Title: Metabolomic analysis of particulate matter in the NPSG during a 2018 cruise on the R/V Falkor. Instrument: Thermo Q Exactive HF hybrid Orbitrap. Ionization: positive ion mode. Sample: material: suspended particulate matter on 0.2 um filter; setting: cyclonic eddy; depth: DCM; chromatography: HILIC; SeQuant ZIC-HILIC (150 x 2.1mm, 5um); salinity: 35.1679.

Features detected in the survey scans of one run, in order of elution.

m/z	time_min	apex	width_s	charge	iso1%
244.093	6.41	6.8e4	12	-	-
153.102	6.41	6.8e4	113	-	-
313.044	6.41	5.2e4	9	-	-
317.160	6.41	4.8e4	14	-	-
200.092	6.41	4.6e4	7	-	-
186.113	6.43	2.3e5	108	-	-
216.123	6.43	7.0e4	119	-	-
140.079	6.43	6.2e4	13	-	-
84.012	6.43	5.4e4	13	-	-
354.212	6.43	5.2e4	8	-	-
225.079	6.44	6.8e4	16	-	-
402.249	6.44	6.2e4	6	-	-
221.024	6.44	5.1e4	10	-	-
102.067	6.44	4.9e4	8	-	-
110.105	6.44	4.6e4	6	-	-
274.129	6.47	5.8e4	10	-	-
143.107	6.47	5.0e4	15	-	-
85.029	6.47	4.5e4	8	-	-
112.051	6.50	2.5e5	21	-	-
165.063	6.50	6.7e4	13	-	-
161.133	6.50	5.8e4	12	-	-
243.159	6.50	5.6e4	12	-	-
87.056	6.53	5.7e4	14	-	-
144.085	6.55	7.6e4	14	-	-
278.212	6.55	5.0e4	8	-	-
158.081	6.56	3.5e5	23	-	-
290.269	6.56	6.8e4	18	-	-
138.066	6.56	5.9e4	11	-	-
284.149	6.56	5.2e4	7	-	-
142.086	6.58	5.3e4	14	-	-
107.050	6.58	5.2e4	12	-	-
203.092	6.58	4.7e4	7	-	-
169.069	6.59	7.2e4	44	-	-
325.164	6.59	6.0e4	26	-	-
358.222	6.59	5.3e4	5	-	-
329.196	6.61	6.2e4	21	-	-
209.085	6.64	2.0e5	17	-	-
122.071	6.65	7.0e4	29	-	-
159.117	6.65	6.4e4	27	-	-
142.123	6.65	5.6e4	7	-	-
274.129	6.67	5.3e4	18	-	-
96.045	6.67	4.8e4	5	-	-
190.013	6.68	1.4e5	15	-	-
215.065	6.68	1.1e5	14	-	-
147.081	6.68	8.2e4	22	-	-
90.056	6.68	7.1e4	117	-	-
143.070	6.68	6.5e4	58	-	-
200.128	6.70	7.5e4	38	-	-
258.170	6.70	5.9e4	52	-	-
243.159	6.70	5.1e4	5	-	-
325.088	6.71	2.2e5	10	-	-
256.079	6.71	2.0e5	14	-	-
138.028	6.71	1.3e5	29	-	-
214.108	6.71	7.9e4	136	-	-
344.207	6.71	7.7e4	31	-	-
156.051	6.71	7.7e4	11	-	-
184.097	6.71	7.7e4	117	-	-
137.060	6.71	7.6e4	106	-	-
117.103	6.71	7.1e4	44	-	-
141.054	6.71	6.5e4	27	-	-
73.077	6.71	5.5e4	18	-	-
328.086	6.73	1.3e5	11	-	-
133.101	6.73	1.1e5	141	-	-
216.107	6.73	1.0e5	17	-	-
211.097	6.73	9.4e4	157	-	-
292.139	6.73	9.3e4	131	-	-
175.112	6.73	7.2e4	53	-	-
218.103	6.73	6.7e4	17	-	-
432.259	6.73	6.5e4	16	-	-
230.175	6.73	5.6e4	11	-	-
362.254	6.73	5.4e4	7	-	-
111.067	6.73	5.3e4	11	-	-
259.077	6.73	5.2e4	5	-	-
213.109	6.74	3.0e5	15	-	-
135.030	6.74	2.4e5	16	-	-
146.081	6.74	2.2e5	103	-	-
176.092	6.74	1.6e5	19	-	-
153.041	6.74	1.2e5	17	-	-
110.035	6.74	1.1e5	14	-	-
274.201	6.74	6.5e4	37	-	-
113.071	6.74	6.4e4	88	-	-
319.195	6.74	6.1e4	9	-	-
97.040	6.74	5.2e4	11	-	-
338.181	6.76	6.2e4	15	-	-
234.077	6.76	5.8e4	19	-	-
188.092	6.76	5.5e4	8	-	-
83.086	6.76	5.3e4	8	-	-
88.040	6.77	6.5e4	35	-	-
122.105	6.79	6.4e4	8	-	-
260.186	6.79	5.9e4	12	-	-
203.092	6.79	5.6e4	6	-	-
362.181	6.79	5.5e4	17	-	-
111.040	6.80	6.5e4	5	-	-
84.045	6.82	4.9e4	7	-	-
127.050	6.83	1.1e5	35	-	-
165.062	6.83	9.5e4	102	-	-
167.118	6.83	6.1e4	21	-	-
138.066	6.83	5.8e4	6	-	-
207.102	6.85	7.7e4	91	-	-
167.068	6.85	6.9e4	19	-	-
264.181	6.85	6.3e4	23	-	-
143.067	6.87	7.2e4	35	-	-
83.050	6.87	6.7e4	9	-	-
167.047	6.87	6.6e4	10	-	-
388.233	6.87	5.8e4	14	-	-
207.073	6.87	4.9e4	5	-	-
63.064	6.88	1.8e5	377	-	-
158.154	6.88	1.5e5	187	-	-
206.139	6.90	1.1e5	29	-	-
299.185	6.90	7.1e4	14	-	-
151.148	6.90	6.9e4	80	-	-
139.087	6.90	5.6e4	6	-	-
271.191	6.90	5.6e4	16	-	-
84.081	6.91	6.2e4	9	-	-
168.069	6.93	2.5e5	13	-	-
243.159	6.93	6.1e4	12	-	-
247.167	6.93	6.0e4	70	-	-
168.102	6.94	1.6e5	99	-	-
424.255	6.94	8.1e4	35	-	-
118.123	6.94	8.0e4	162	-	-
179.143	6.94	7.6e4	151	-	-
122.032	6.94	7.0e4	6	-	-
200.128	6.94	6.2e4	7	-	-
97.040	6.94	5.1e4	5	-	-
101.080	6.94	5.0e4	10	-	-
72.081	6.96	2.6e5	32	-	-
189.124	6.96	7.3e4	10	-	-
358.222	6.96	6.8e4	10	-	-
219.990	6.96	6.5e4	19	-	-
159.117	6.96	5.9e4	36	-	-
181.011	6.96	5.7e4	4	-	-
313.045	6.96	5.2e4	8	-	-
108.081	6.97	7.9e4	198	-	-
221.024	6.97	7.8e4	34	-	-
381.231	6.97	6.2e4	38	-	-
200.092	6.97	6.1e4	7	-	-
354.051	6.97	5.9e4	27	-	-
402.249	6.97	5.7e4	8	-	-
185.154	6.97	5.6e4	5	-	-
237.911	6.99	6.7e4	29	-	-
157.170	6.99	6.0e4	25	-	-
432.260	6.99	5.8e4	13	-	-
234.077	6.99	5.5e4	12	-	-
140.079	6.99	5.0e4	6	-	-
83.050	7.00	7.4e4	65	-	-
253.105	7.00	6.6e4	47	-	-
147.081	7.00	5.9e4	6	-	-
119.069	7.00	5.6e4	33	-	-
251.985	7.00	4.8e4	5	-	-
194.085	7.02	1.2e5	88	-	-
123.085	7.03	9.1e4	12	-	-
207.138	7.03	7.7e4	26	-	-
125.130	7.03	7.3e4	12	-	-
169.069	7.03	7.0e4	72	-	-
297.132	7.03	5.6e4	9	-	-
251.164	7.06	7.5e4	79	-	-
394.207	7.06	5.5e4	7	-	-
213.112	7.08	1.5e5	86	-	-
139.087	7.08	6.3e4	8	-	-
149.060	7.08	5.6e4	9	-	-
299.185	7.08	5.6e4	23	-	-
127.112	7.08	5.1e4	8	-	-
199.042	7.09	1.6e5	81	-	-
172.116	7.09	1.0e5	148	-	-
244.118	7.09	7.0e4	58	-	-
172.133	7.09	5.9e4	31	-	-
190.108	7.11	2.4e5	111	-	-
103.956	7.11	9.6e4	223	-	-
228.135	7.11	7.6e4	7	-	-
434.275	7.11	6.8e4	19	-	-
140.071	7.11	6.0e4	13	-	-
237.112	7.11	5.0e4	6	-	-
105.074	7.12	5.7e4	17	-	-
122.072	7.14	7.1e4	104	-	-
218.103	7.14	6.0e4	30	-	-
227.018	7.14	5.8e4	9	-	-
362.181	7.14	5.0e4	12	-	-
198.124	7.15	2.8e5	16	-	-
154.134	7.15	8.7e4	13	-	-
329.196	7.15	4.8e4	6	-	-
123.007	7.17	7.2e4	55	-	-
237.987	7.18	9.3e4	32	-	-
140.038	7.18	9.1e4	23	-	-
300.181	7.18	7.6e4	19	-	-
259.118	7.18	6.7e4	25	-	-
200.128	7.18	6.3e4	5	-	-
101.080	7.18	5.8e4	12	-	-
87.056	7.18	5.7e4	8	-	-
160.133	7.20	1.8e5	17	-	-
269.011	7.20	8.2e4	88	-	-
147.984	7.20	8.1e4	84	-	-
112.087	7.20	5.8e4	20	-	-
97.040	7.21	5.0e4	5	-	-
313.001	7.23	1.2e5	56	-	-
128.071	7.24	9.2e4	160	-	-
105.044	7.24	5.9e4	9	-	-
123.117	7.26	1.9e5	57	-	-
140.021	7.26	9.4e4	129	-	-
283.283	7.26	5.4e4	8	-	-
388.233	7.26	4.9e4	8	-	-
